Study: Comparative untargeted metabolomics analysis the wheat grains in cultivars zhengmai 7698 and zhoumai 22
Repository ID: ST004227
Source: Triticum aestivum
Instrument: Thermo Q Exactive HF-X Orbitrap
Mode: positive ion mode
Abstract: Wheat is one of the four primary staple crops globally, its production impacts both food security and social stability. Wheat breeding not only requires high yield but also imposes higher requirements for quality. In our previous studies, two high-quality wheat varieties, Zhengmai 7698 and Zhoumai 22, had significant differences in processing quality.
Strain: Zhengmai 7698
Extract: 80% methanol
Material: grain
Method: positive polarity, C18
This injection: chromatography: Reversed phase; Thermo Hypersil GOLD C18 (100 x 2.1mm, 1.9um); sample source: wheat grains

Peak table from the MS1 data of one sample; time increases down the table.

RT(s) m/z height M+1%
85 504.192 5.4e6 -
85 211.060 5.1e6 -
85 811.272 4.9e6 -
85 251.076 4.6e6 -
85 171.077 4.5e6 -
85 258.182 4.1e6 -
85 230.152 4.1e6 -
85 142.032 4.1e6 -
85 303.155 3.7e6 -
85 161.092 3.6e6 -
85 671.200 3.4e6 -
85 150.078 3.3e6 -
85 163.039 3.3e6 -
85 207.065 2.4e7 14
85 130.086 1.8e7 -
85 140.047 1.2e7 -
85 509.148 1.1e7 -
85 115.039 1.1e7 -
85 236.149 1.0e7 -
85 173.140 9.8e6 -
85 170.081 8.7e6 -
85 291.064 8.5e6 -
85 284.099 7.9e6 -
85 141.055 7.9e6 -
85 249.076 6.6e6 -
85 203.139 6.6e6 -
85 231.065 6.5e6 -
85 200.128 5.5e6 -
85 141.018 5.4e6 -
85 290.080 4.9e6 -
85 245.077 4.9e6 -
85 219.098 4.3e6 -
85 294.118 4.0e6 -
85 349.135 3.8e6 -
85 119.086 3.8e6 -
85 245.059 3.6e6 -
85 707.221 3.6e6 -
85 297.097 3.6e6 -
85 261.181 3.5e6 -
85 206.103 3.4e6 -
85 218.103 3.4e6 -
85 126.092 3.4e6 -
86 113.035 2.6e7 -
86 347.095 1.9e7 16
86 812.259 1.6e7 31
86 171.065 1.3e7 -
86 233.059 1.1e7 -
86 125.108 1.0e7 -
86 142.086 7.3e6 -
86 189.055 5.6e6 -
86 137.046 5.3e6 -
86 162.022 5.3e6 -
86 674.250 4.6e6 -
86 974.315 4.6e6 -
86 194.118 4.5e6 -
86 666.244 3.3e6 -
86 649.194 1.8e7 28
86 684.256 8.1e6 -
86 125.024 7.4e6 -
86 188.092 7.3e6 -
86 307.083 5.4e6 -
86 613.160 5.0e6 -
86 290.135 4.9e6 -
86 1028.319 4.8e6 -
86 442.192 4.7e6 -
86 784.308 4.5e6 -
86 192.042 4.3e6 -
87 277.212 1.8e7 15
87 143.034 6.2e6 -
87 1031.328 4.9e6 -
87 262.129 4.2e6 -
87 251.070 1.3e7 24
87 374.108 8.5e6 -
87 146.118 7.5e6 -
87 851.264 6.9e6 29
87 784.221 5.9e6 -
87 744.292 4.7e6 -
87 280.139 3.9e6 -
88 690.214 1.3e7 -
88 139.003 4.4e6 -
88 1026.371 3.8e6 39
88 118.065 3.5e6 -
88 322.107 3.4e6 -
89 1062.257 6.9e6 -
89 113.024 4.2e6 -
89 738.151 5.5e6 56
89 785.220 4.6e6 83
89 456.056 4.2e6 -
90 118.096 9.0e6 -
90 900.204 7.6e6 50
90 776.234 1.3e7 62
90 533.155 7.1e6 39
90 622.168 6.7e6 49
90 532.136 6.5e6 49
90 703.194 5.9e6 48
90 691.217 4.2e6 -
90 541.142 3.4e6 -
91 362.097 2.3e7 25
91 558.088 1.9e7 -
91 614.183 1.2e7 55
91 695.208 1.1e7 54
91 451.110 9.1e6 33
91 452.110 7.8e6 45
91 294.003 6.6e6 -
91 435.135 5.6e6 55
91 704.193 4.9e6 63
91 370.083 4.7e6 -
91 720.141 4.6e6 47
91 623.169 4.2e6 62
91 516.161 4.1e6 67
91 857.261 3.9e6 75
91 371.083 3.7e6 -
91 784.722 3.6e6 -
91 1063.261 3.4e6 -
92 605.176 8.9e6 44
92 427.076 8.7e6 15
92 533.136 5.9e6 54
92 411.098 4.3e6 -
92 367.082 3.9e6 -
92 272.567 6.8e6 23
92 445.049 3.7e6 -
92 453.108 3.5e6 -
93 686.250 1.6e7 32
93 150.058 1.6e7 6
93 524.197 1.6e7 22
93 306.003 6.7e6 -
93 191.039 7.5e6 12
93 133.032 5.9e6 -
93 277.001 4.5e6 -
93 233.982 3.7e6 -
94 119.049 1.1e7 13
94 147.044 9.3e6 -
94 200.044 6.0e6 -
94 140.068 1.7e7 -
94 116.986 7.1e6 -
94 233.064 3.7e6 -
98 258.050 4.9e6 24
101 233.946 5.2e6 -
102 157.011 1.1e7 -
102 264.077 4.5e6 -
102 218.981 4.1e6 -
102 234.954 3.3e6 -
102 305.084 8.3e6 12
102 280.051 6.1e6 26
102 281.052 5.1e6 24
103 559.093 6.9e6 25
109 361.078 4.7e6 34
110 353.092 1.2e7 29
110 684.256 4.5e6 27
111 155.070 8.7e6 -
111 118.089 7.0e6 -
111 146.086 3.6e6 -
112 128.082 4.2e6 -
113 203.139 4.7e6 -
114 130.098 5.6e6 -
114 303.155 4.4e6 -
115 123.055 5.2e6 -
118 179.049 1.0e7 7
118 330.073 8.7e6 -
118 233.059 8.6e6 -
119 291.064 5.7e6 12
119 162.022 3.4e6 -
120 143.118 1.3e7 8
121 200.128 4.0e6 -
124 251.070 1.0e7 -
126 133.032 6.4e6 -
127 150.058 2.0e7 -
130 146.118 6.8e6 -
130 147.029 3.9e6 -
131 256.129 4.1e6 -
131 139.003 1.2e7 7
131 437.973 6.7e6 35
131 188.092 4.7e6 -
131 111.008 4.3e6 -
131 294.960 4.1e6 -
132 291.951 1.3e7 -
132 129.018 1.1e7 6
132 292.960 6.1e6 -
132 277.972 5.2e6 -
132 276.987 4.6e6 -
132 205.988 3.5e6 -
132 126.092 3.4e6 -
133 210.061 1.0e7 11
133 393.983 4.6e6 -
136 182.115 8.1e6 9
139 170.081 1.6e7 9
140 130.050 1.8e7 5
140 152.071 4.9e6 -
142 149.961 2.2e7 -
142 132.958 1.9e7 -
144 332.134 2.1e7 -
145 113.035 1.4e7 5
145 267.059 5.8e6 10
147 115.039 3.8e6 -
148 149.961 2.4e7 -
150 132.958 2.2e7 -
151 307.083 1.5e7 24
153 173.140 1.1e7 9
155 136.062 1.6e7 -
157 205.134 1.7e7 -
158 115.039 3.7e6 -
160 136.062 1.9e7 -
161 189.992 2.6e7 5
161 181.987 2.1e7 3
161 167.972 1.5e7 -
161 192.008 1.0e7 -
161 227.939 6.3e6 -
161 135.945 5.8e6 -
161 161.981 5.3e6 -
161 241.954 4.7e6 -
161 208.003 4.3e6 -
161 131.951 3.5e6 -
161 119.951 3.3e6 -
161 139.977 3.3e6 -
161 150.969 1.7e7 -
161 118.943 9.7e6 -
161 191.972 8.4e6 -
161 177.956 8.1e6 -
161 152.969 7.0e6 -
161 175.977 6.8e6 -
161 130.979 5.8e6 -
161 104.964 5.1e6 -
161 153.992 3.9e6 -
161 308.900 3.7e6 -
161 217.988 3.4e6 -
161 134.959 3.3e6 -
165 149.961 2.2e7 -
165 142.050 4.1e6 -
166 140.068 1.6e7 -
166 115.039 4.3e6 -
166 188.056 3.5e6 -
166 170.045 3.3e6 -
168 136.062 2.2e7 -
171 136.076 2.0e7 9
171 119.049 5.6e6 12
172 165.055 1.4e7 10
172 147.044 4.8e6 11
175 149.961 2.2e7 -
179 149.961 2.2e7 -
182 149.961 2.4e7 -
186 149.961 2.3e7 -
186 132.958 1.8e7 -
189 140.068 1.6e7 6
189 330.138 3.6e6 21
192 149.961 2.2e7 -
195 149.961 2.2e7 -
198 132.958 1.9e7 -
199 139.039 4.1e6 -
204 132.958 1.7e7 -
207 166.047 5.8e6 8
207 319.116 4.5e6 -
207 144.066 4.2e6 -
207 290.086 3.8e6 11
208 133.105 9.2e6 7
209 132.958 1.7e7 -
216 149.961 2.5e7 -
216 132.958 1.8e7 -
218 139.039 3.8e6 -
219 132.958 1.8e7 -
225 149.961 2.3e7 -
229 132.958 1.7e7 -
230 123.044 1.1e7 -
230 139.039 3.9e6 -
234 158.974 7.8e6 -
234 176.985 7.1e6 -
237 136.062 2.5e7 -
241 252.109 2.3e7 10
241 149.961 2.4e7 -
242 139.039 3.6e6 -
243 152.057 1.4e7 6
243 284.099 5.8e6 11
244 136.953 8.3e6 -
246 132.958 1.8e7 -
246 139.039 3.6e6 -
249 132.958 1.7e7 -
250 149.961 2.3e7 -
253 149.961 2.4e7 -
253 132.958 1.7e7 -
257 144.998 5.0e6 -
263 185.042 3.9e6 -
267 102.971 4.2e6 -
269 159.013 6.8e6 -
270 123.044 1.1e7 -
271 116.986 9.6e6 -
273 132.958 2.0e7 -
276 191.000 3.7e6 -
277 132.958 2.1e7 -
277 268.104 5.8e6 10
277 290.086 1.3e7 11
279 203.151 1.5e7 9
280 166.985 7.9e6 -
280 243.050 4.8e6 11
280 144.066 3.6e6 -
281 619.185 2.4e7 28
281 168.063 1.1e7 6
281 614.229 5.7e6 29
281 318.079 4.3e6 33
281 128.071 4.0e6 -
282 132.958 1.8e7 -
283 173.029 8.1e6 5
283 191.118 7.2e6 11
283 196.131 6.6e6 10
283 127.073 3.6e6 -
284 116.986 2.2e7 -
284 190.050 1.3e7 10
284 123.081 5.8e6 -
284 325.089 4.0e6 17
284 162.055 3.6e6 -
284 228.084 3.3e6 -
284 194.118 1.8e7 11
284 811.248 5.3e6 40
285 140.047 1.6e7 7
285 153.041 1.2e7 7
285 654.172 1.1e7 55
285 289.089 9.7e6 10
285 356.019 6.6e6 18
285 109.029 6.3e6 -
285 959.289 5.6e6 104
285 653.670 5.5e6 -
285 303.107 4.0e6 -
285 161.060 3.7e6 -
285 1275.401 3.4e6 51
286 646.187 2.5e7 56
286 177.055 1.6e7 11
286 231.065 1.3e7 15
286 249.076 1.2e7 16
286 189.055 1.2e7 11
286 165.055 9.2e6 10
286 141.055 8.7e6 8
286 711.166 7.3e6 29
286 147.044 6.8e6 9
286 192.042 6.8e6 -
286 275.110 6.3e6 11
286 153.055 6.0e6 -
286 638.198 4.1e6 65
286 541.085 3.5e6 25
286 175.039 3.3e6 -
287 179.070 6.4e6 13
287 325.113 4.7e6 -
287 438.166 4.5e6 27
287 137.060 3.7e6 -
287 273.095 3.6e6 -
287 429.137 5.2e6 20
287 108.081 4.0e6 -
288 482.187 6.9e6 24
288 661.192 4.9e6 60
288 503.117 3.5e6 21
288 437.163 2.5e7 -
288 348.089 1.3e7 29
288 342.191 1.2e7 18
288 139.039 9.9e6 9
288 111.044 7.0e6 -
288 297.097 6.3e6 16
288 287.110 5.4e6 -
288 695.182 5.3e6 32
288 237.076 3.8e6 -
288 710.134 3.7e6 70
288 259.129 3.4e6 -
289 178.123 7.0e6 14
289 282.120 6.3e6 -
289 293.186 5.9e6 15
290 517.153 8.0e6 24
290 449.163 3.9e6 -
291 219.128 1.6e7 9
291 599.281 3.3e6 -
291 140.068 1.7e7 -
291 592.235 4.0e6 24
292 463.179 1.3e7 20
292 198.076 3.6e6 -
293 131.162 3.6e6 -
293 340.100 3.3e6 -
293 215.139 4.9e6 -
294 301.126 2.4e7 13
294 118.086 2.3e7 -
294 140.068 2.1e7 5
294 196.003 2.0e7 -
294 118.979 2.0e7 3
294 136.990 9.9e6 -
294 327.050 5.3e6 -
294 125.039 4.6e6 -
294 347.095 3.8e6 -
294 115.039 3.8e6 -
294 168.980 3.3e6 -
294 319.100 1.9e7 10
295 435.297 1.7e7 25
295 448.145 4.2e6 17
296 284.085 5.2e6 -
296 160.076 4.2e6 -
296 177.102 3.8e6 -
296 122.097 1.1e7 9
297 245.100 7.9e6 8
297 271.115 5.0e6 -
298 351.108 8.7e6 13
298 513.162 8.0e6 23
298 391.121 4.7e6 -
299 355.100 1.7e7 17
299 322.213 7.7e6 17
299 213.110 5.3e6 -
299 333.116 4.5e6 -
299 511.146 4.5e6 20
